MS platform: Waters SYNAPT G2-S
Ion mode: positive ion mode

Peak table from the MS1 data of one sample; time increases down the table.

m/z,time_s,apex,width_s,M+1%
199.063,187,1.2e3,17,-
197.117,187,9.7e2,22,-
274.165,187,6.3e2,29,-
175.123,187,5.4e2,21,-
264.139,187,4.5e2,10,-
244.117,188,1.3e3,29,25
175.148,188,1.3e3,8,-
162.055,189,2.4e3,11,18
463.993,189,8.9e2,13,-
163.040,189,8.0e2,20,-
158.454,189,5.8e2,13,-
239.175,189,4.5e2,6,-
165.066,190,1.5e3,14,-
213.087,190,1.2e3,13,-
216.086,190,5.4e2,7,-
334.340,190,4.5e2,10,-
285.144,191,2.0e3,9,-
196.073,191,1.5e3,14,-
343.149,191,1.0e3,9,36
158.404,191,6.2e2,11,-
178.087,191,6.0e2,10,-
128.107,191,5.8e2,27,-
309.143,191,5.4e2,5,-
158.389,191,4.4e2,11,-
256.104,192,2.1e3,17,-
155.045,192,1.1e3,15,-
302.150,192,9.3e2,14,-
158.436,192,7.3e2,7,-
160.097,192,6.4e2,11,-
209.055,193,2.5e3,15,-
177.164,193,2.2e3,8,12
191.045,193,1.6e3,14,-
140.107,193,1.5e3,24,-
285.123,193,1.2e3,12,29
177.054,193,8.6e2,16,-
121.101,193,6.4e2,11,-
325.138,193,5.5e2,9,-
158.444,193,5.3e2,16,-
158.476,193,4.3e2,16,-
145.029,193,4.3e2,11,-
113.059,193,4.3e2,15,-
217.097,194,1.2e3,14,-
267.058,194,1.1e3,10,-
125.034,194,7.8e2,14,-
167.070,194,6.7e2,21,-
324.227,194,5.5e2,10,-
158.338,194,4.9e2,7,-
158.353,194,4.8e2,11,-
158.426,194,4.7e2,21,-
283.058,194,4.7e2,6,-
158.465,194,4.6e2,16,-
209.080,194,4.5e2,15,-
319.136,196,9.8e2,8,-
341.179,196,8.8e2,8,-
154.061,196,7.5e2,8,-
179.045,196,6.2e2,14,-
363.160,196,5.4e2,12,-
411.199,196,5.0e2,8,-
158.419,196,4.4e2,16,-
379.135,197,7.1e2,8,-
297.154,197,6.8e2,3,-
385.206,197,6.7e2,5,-
335.110,197,6.6e2,8,-
343.044,197,5.4e2,13,-
363.164,198,8.0e2,9,-
244.078,198,7.6e2,12,-
147.044,198,7.6e2,16,-
399.126,198,5.8e2,11,-
423.161,198,5.4e2,7,-
103.054,199,8.5e2,7,-
174.149,199,4.9e2,7,-
144.372,199,4.5e2,8,-
299.054,200,2.4e3,11,20
503.117,200,1.2e3,7,-
282.145,200,7.4e2,9,-
246.053,200,6.6e2,7,-
166.052,200,5.9e2,10,-
256.085,200,4.8e2,16,-
244.060,200,4.7e2,5,-
174.069,200,4.4e2,7,-
221.092,201,2.4e3,6,-
175.086,201,2.3e3,6,15
158.060,201,1.3e3,7,-
121.028,201,1.2e3,5,-
445.075,201,1.1e3,5,-
114.066,201,1.0e3,15,-
199.087,201,5.2e2,7,-
242.070,201,5.1e2,8,-
251.139,201,4.8e2,6,-
158.399,201,4.4e2,18,-
294.057,202,1.9e3,9,22
238.093,202,1.3e3,9,-
206.117,202,1.0e3,6,-
188.092,202,7.0e2,7,-
305.160,202,6.1e2,6,-
138.055,203,2.1e3,12,-
186.076,203,1.3e3,14,-
220.082,203,7.4e2,7,-
122.026,203,6.2e2,15,-
256.048,204,1.6e3,9,-
182.058,204,1.5e3,12,-
244.097,204,8.7e2,7,-
123.116,204,8.3e2,12,-
144.395,204,6.4e2,5,-
206.102,204,5.6e2,22,-
267.137,205,2.3e3,10,18
261.181,205,2.0e3,6,-
332.133,205,1.4e3,14,-
140.070,205,1.0e3,10,-
505.096,205,9.2e2,8,-
198.076,205,9.0e2,10,-
184.108,205,7.7e2,5,-
275.196,205,6.9e2,8,-
169.122,205,4.9e2,8,-
226.118,205,4.8e2,14,-
154.086,206,1.8e3,10,-
199.075,206,1.6e3,6,-
162.022,206,1.5e3,10,-
134.060,206,1.4e3,9,-
215.048,206,1.3e3,5,-
237.054,206,8.1e2,6,-
144.414,206,5.9e2,15,-
270.052,206,4.6e2,7,-
380.133,207,2.1e3,5,-
417.117,207,1.8e3,11,-
265.120,207,1.7e3,7,-
297.145,207,1.3e3,11,-
227.070,207,1.3e3,8,-
144.045,207,1.2e3,8,32
179.048,207,1.1e3,5,-
179.070,207,1.0e3,8,-
136.039,207,9.0e2,9,-
242.100,207,8.4e2,10,-
174.112,207,6.3e2,10,-
543.043,207,5.9e2,6,-
140.037,207,5.7e2,8,-
490.170,207,5.6e2,9,-
211.108,207,5.5e2,11,-
315.137,207,5.4e2,8,-
131.049,207,5.4e2,14,-
189.089,207,5.1e2,11,-
296.160,207,5.1e2,8,-
273.180,207,4.8e2,8,-
351.140,207,4.3e2,8,-
167.082,207,4.3e2,4,-
172.096,208,2.2e3,8,-
135.055,208,2.2e3,7,-
452.153,208,2.0e3,8,-
107.049,208,1.9e3,9,-
189.125,208,1.8e3,9,-
210.113,208,1.8e3,7,-
254.149,208,1.6e3,8,-
195.138,208,1.6e3,7,-
156.102,208,1.4e3,8,-
236.091,208,1.2e3,10,-
149.060,208,1.2e3,9,-
207.138,208,1.2e3,8,-
269.149,208,1.2e3,8,-
191.143,208,1.1e3,8,-
259.095,208,1.1e3,11,-
178.086,208,1.0e3,8,-
261.145,208,1.0e3,6,-
142.086,208,9.7e2,8,-
450.137,208,9.5e2,6,-
181.085,208,9.5e2,9,-
351.016,208,9.4e2,8,-
116.034,208,9.1e2,7,-
137.023,208,9.0e2,8,-
128.071,208,9.0e2,15,-
215.140,208,8.9e2,9,-
209.153,208,8.9e2,10,-
168.065,208,8.5e2,9,-
272.123,208,8.5e2,10,-
190.086,208,8.2e2,9,-
151.076,208,8.0e2,14,-
194.067,208,7.6e2,10,-
243.065,208,7.4e2,8,-
165.091,208,7.3e2,11,-
136.076,208,7.2e2,8,-
223.074,208,6.8e2,10,-
255.134,208,6.5e2,7,-
153.066,208,6.4e2,9,-
247.108,208,6.3e2,6,-
291.136,208,6.1e2,4,-
147.080,208,5.9e2,12,-
205.122,208,5.9e2,9,-
171.116,208,5.8e2,10,-
133.064,208,5.8e2,14,-
353.033,208,5.6e2,7,-
195.101,208,5.6e2,7,-
229.086,208,5.3e2,5,-
136.061,208,5.3e2,8,-
219.101,208,5.2e2,8,-
100.075,208,5.1e2,11,-
554.223,208,5.0e2,11,-
344.151,208,4.9e2,10,-
195.075,208,4.9e2,10,-
345.155,208,4.6e2,8,-
202.053,209,2.4e3,7,-
137.060,209,2.3e3,8,-
129.055,209,2.0e3,8,-
163.039,209,1.9e3,7,-
350.122,209,1.7e3,7,-
366.117,209,1.4e3,6,-
183.043,209,1.4e3,6,-
231.134,209,1.1e3,6,-
124.076,209,9.9e2,7,-
166.097,209,9.8e2,9,-
213.123,209,9.4e2,8,-
286.140,209,8.9e2,7,-
163.112,209,8.7e2,9,-
175.148,209,8.2e2,9,-
177.091,209,7.1e2,7,-
176.070,209,7.1e2,14,-
322.133,209,7.1e2,6,-
223.134,209,6.7e2,8,-
159.081,209,6.6e2,10,-
107.085,209,6.3e2,11,-
235.132,209,6.2e2,11,-
236.059,209,6.1e2,8,-
197.060,209,5.3e2,8,-
197.092,209,5.1e2,9,-
141.070,209,5.1e2,7,-
207.101,209,4.9e2,10,-
173.081,209,4.7e2,8,-
243.134,210,1.7e3,9,-
118.065,210,1.6e3,18,-
217.120,210,1.4e3,8,-
144.065,210,1.3e3,16,46
152.071,210,1.1e3,8,-
501.188,210,1.1e3,7,-
135.117,210,9.9e2,9,-
199.108,210,9.1e2,8,-
121.101,210,8.6e2,8,-
192.032,210,8.6e2,8,-
449.103,210,8.1e2,10,-
130.050,210,7.9e2,10,-
167.071,210,7.7e2,12,-
289.070,210,7.2e2,9,-
390.140,210,6.9e2,7,-
219.137,210,6.6e2,9,-
144.350,210,6.6e2,6,-
203.122,210,6.5e2,16,-
174.091,210,6.5e2,7,-
130.086,210,6.2e2,10,-
227.103,210,6.1e2,10,-
105.070,210,6.0e2,11,-
169.050,210,5.8e2,7,-
174.056,210,5.1e2,10,-
180.088,210,5.0e2,14,-
200.091,210,4.9e2,7,-
382.112,210,4.9e2,6,-
331.152,210,4.8e2,6,-
297.157,210,4.7e2,7,-
315.155,210,4.6e2,9,-
225.148,210,4.5e2,7,-
208.096,210,4.5e2,9,-
237.148,210,4.5e2,9,-
132.081,210,4.5e2,13,-
210.076,210,4.5e2,6,-
237.122,210,4.4e2,7,-
116.107,212,1.8e3,8,-
154.050,212,1.6e3,8,-
125.071,212,1.4e3,6,-
133.101,212,1.4e3,9,-
149.096,212,1.2e3,10,-
209.129,212,1.1e3,8,-
285.101,212,1.1e3,9,-
173.131,212,1.1e3,8,-
242.011,212,9.9e2,7,-
352.102,212,9.9e2,8,-
228.051,212,9.4e2,6,-
298.092,212,7.8e2,9,-
238.143,212,7.8e2,7,-
241.155,212,7.8e2,13,-
304.121,212,7.5e2,6,-
333.148,212,7.4e2,9,-
307.032,212,7.2e2,5,-
287.160,212,7.2e2,7,-
281.150,212,6.9e2,8,-
151.111,212,6.8e2,8,-
164.037,212,6.7e2,8,-
179.107,212,6.7e2,11,-
239.071,212,6.3e2,6,-
240.135,212,6.3e2,8,-
151.039,212,6.2e2,9,-
190.050,212,6.2e2,8,-
184.061,212,5.8e2,14,-
229.119,212,5.8e2,8,-
138.091,212,5.8e2,12,-
306.144,212,5.7e2,7,-
115.054,212,5.5e2,11,-
177.127,212,5.4e2,11,-
317.098,212,5.3e2,7,-
108.044,212,5.0e2,10,-
163.076,212,4.9e2,8,-
150.091,212,4.9e2,12,-
207.064,212,4.9e2,10,-
215.070,212,4.8e2,9,-
114.055,212,4.8e2,14,-
221.080,212,4.6e2,12,-
169.062,212,4.4e2,8,-
511.052,213,2.5e3,6,-
122.060,213,1.9e3,9,-
132.065,213,1.5e3,11,-
463.086,213,1.5e3,8,21
156.032,213,1.4e3,6,-
146.060,213,1.3e3,18,-
310.128,213,1.3e3,6,31
193.049,213,1.2e3,9,-
124.112,213,1.0e3,7,-
507.112,213,1.0e3,7,-
156.065,213,8.4e2,6,-
245.150,213,7.8e2,10,-
165.127,213,6.5e2,10,-
195.065,213,6.4e2,9,-
288.017,213,6.2e2,8,-
353.083,213,6.2e2,6,-
121.064,213,6.0e2,14,-
292.118,213,5.9e2,6,-
206.082,213,5.7e2,8,-
122.023,213,5.7e2,9,-
144.314,213,5.5e2,9,-
144.328,213,5.1e2,7,-
213.055,213,4.7e2,7,-
258.111,213,4.7e2,5,-
114.091,213,4.7e2,11,-
617.232,214,2.3e3,4,-
138.022,214,1.8e3,8,-
417.102,214,1.1e3,6,-
160.111,214,9.1e2,5,-
144.365,214,7.6e2,8,-
208.061,214,6.0e2,9,-
253.154,214,5.7e2,8,-
144.381,214,5.4e2,14,-
418.121,214,4.7e2,12,-
155.070,214,4.5e2,13,-
435.127,215,2.2e3,6,29
389.122,215,2.1e3,4,-
187.123,215,2.0e3,5,-
241.071,215,1.9e3,6,-
243.112,215,1.5e3,5,-
223.060,215,1.1e3,8,-
144.355,215,8.7e2,11,-
227.092,215,8.6e2,7,-
131.086,215,7.3e2,11,-
297.076,215,7.1e2,4,-
493.280,216,1.8e3,5,32
188.070,216,1.7e3,12,-
102.055,216,1.5e3,29,-
209.117,216,1.4e3,14,-
137.071,216,1.1e3,4,-
283.139,216,9.4e2,11,-
144.406,216,9.1e2,21,-
144.294,216,7.2e2,7,-
254.102,216,6.5e2,5,-
191.106,216,6.0e2,15,-
151.059,216,5.7e2,7,-
144.444,216,4.9e2,9,-
144.420,216,4.7e2,16,-
196.083,217,1.1e3,29,24
121.039,217,1.0e3,7,-
144.302,217,5.5e2,10,-
222.097,218,8.4e2,14,-
416.263,219,1.1e3,4,-
155.117,219,8.7e2,3,-
689.090,219,4.6e2,6,-
144.281,219,4.4e2,14,-
261.180,220,2.3e3,10,20
688.585,220,1.6e3,5,48
813.600,220,1.6e3,5,56
751.592,220,8.8e2,5,-
144.416,220,7.7e2,8,-
185.128,220,7.6e2,6,-
343.159,220,6.4e2,10,-
156.113,220,6.3e2,5,-
144.362,220,5.0e2,6,-
207.112,220,4.4e2,5,-
610.182,220,4.3e2,9,-
144.374,221,8.0e2,13,-
144.395,221,6.5e2,10,-
343.162,221,6.1e2,6,-
144.431,221,5.1e2,7,-
689.084,221,4.7e2,6,102
144.347,222,8.2e2,11,-
144.389,222,5.9e2,9,-
803.131,223,7.1e2,9,31
553.098,223,4.4e2,11,-
803.125,224,6.6e2,14,-
181.097,224,5.5e2,4,-
247.201,225,1.1e3,5,-
180.138,225,1.1e3,16,14
235.166,225,4.4e2,27,-
116.107,226,2.1e3,4,-
242.186,226,2.0e3,4,-
165.102,226,1.4e3,7,-
109.101,226,7.0e2,16,-
151.112,226,4.7e2,12,-
197.128,228,6.9e2,19,-
170.081,228,5.9e2,13,-
